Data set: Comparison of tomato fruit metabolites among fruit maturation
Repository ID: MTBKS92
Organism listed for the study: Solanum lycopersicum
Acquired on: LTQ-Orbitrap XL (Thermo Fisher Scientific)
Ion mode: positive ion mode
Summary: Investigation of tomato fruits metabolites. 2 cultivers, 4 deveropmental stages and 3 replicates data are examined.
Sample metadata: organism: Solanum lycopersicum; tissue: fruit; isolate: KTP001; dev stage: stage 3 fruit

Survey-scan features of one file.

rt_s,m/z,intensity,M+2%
1050,327.068,4.9e4,-
1050,568.239,4.5e4,-
1052,434.238,9.7e4,-
1052,252.217,4.8e4,-
1052,577.809,3.4e4,-
1052,577.722,3.4e4,-
1053,449.108,8.3e4,-
1053,577.911,3.6e4,-
1055,325.057,6.0e4,-
1055,633.143,4.4e4,-
1057,436.218,1.0e5,-
1057,272.186,7.8e4,-
1057,199.319,7.1e4,-
1057,327.077,6.8e4,-
1057,577.791,3.7e4,-
1057,348.274,3.6e4,-
1058,577.957,4.9e4,-
1058,209.154,4.5e4,-
1058,724.266,3.8e4,-
1060,371.206,5.4e4,-
1062,312.123,9.6e4,-
1062,199.321,6.1e4,-
1062,327.092,5.7e4,-
1063,267.159,4.8e4,-
1065,578.004,3.6e4,-
1071,577.780,4.2e4,-
1071,577.867,3.7e4,-
1071,577.770,3.5e4,-
1076,577.939,3.5e4,-
1078,476.191,1.6e5,-
1078,314.139,1.2e5,-
1080,800.346,5.2e4,-
1080,327.064,4.2e4,-
1081,727.208,1.3e5,-
1083,219.102,5.7e4,-
1083,327.069,5.1e4,-
1083,237.112,3.7e4,-
1085,235.176,4.4e4,-
1085,490.228,3.4e4,-
1085,577.922,3.3e4,-
1089,807.356,8.8e4,-
1089,320.186,6.5e4,-
1089,578.085,3.7e4,-
1092,577.891,4.2e4,-
1094,199.323,7.5e4,-
1094,327.082,4.1e4,-
1094,190.068,3.5e4,-
1094,190.054,3.4e4,-
1096,506.202,4.3e4,-
1096,578.004,3.5e4,-
1098,577.992,3.7e4,-
1099,327.092,4.5e4,-
1099,392.134,4.3e4,-
1101,410.145,1.8e5,-
1101,578.133,3.7e4,-
1103,538.228,6.8e4,-
1103,436.342,5.9e4,-
1103,199.325,5.3e4,-
1103,427.171,4.9e4,-
1103,235.176,4.7e4,-
1103,235.186,4.3e4,-
1103,235.096,4.0e4,-
1105,371.206,1.5e5,-
1105,209.154,8.8e4,-
1107,327.098,3.6e4,-
1114,235.184,8.4e4,-
1116,199.319,6.5e4,-
1116,327.084,5.0e4,-
1118,698.302,5.9e4,-
1118,578.140,4.5e4,-
1118,344.149,3.9e4,-
1118,440.191,3.2e4,-
1121,517.134,1.4e5,-
1121,257.138,3.3e4,-
1123,499.123,1.2e5,-
1125,1003.403,5.1e4,-
1125,327.099,5.1e4,-
1127,238.191,1.0e5,-
1127,320.186,7.0e4,-
1127,517.276,4.2e4,-
1127,578.161,3.8e4,-
1136,578.070,3.6e4,-
1138,199.314,6.6e4,-
1138,235.176,4.8e4,-
1138,578.192,4.6e4,-
1138,578.173,4.2e4,-
1139,327.087,5.4e4,-
1139,578.182,3.5e4,-
1141,644.320,2.0e5,-
1141,295.102,1.7e5,-
1141,325.113,8.9e4,-
1141,652.406,8.7e4,-
1141,457.155,7.4e4,-
1143,432.698,5.4e4,-
1145,199.309,3.8e4,-
1145,578.204,3.4e4,-
1147,132.102,7.7e4,-
1147,568.239,7.2e4,-
1147,327.102,6.1e4,-
1147,578.038,3.3e4,-
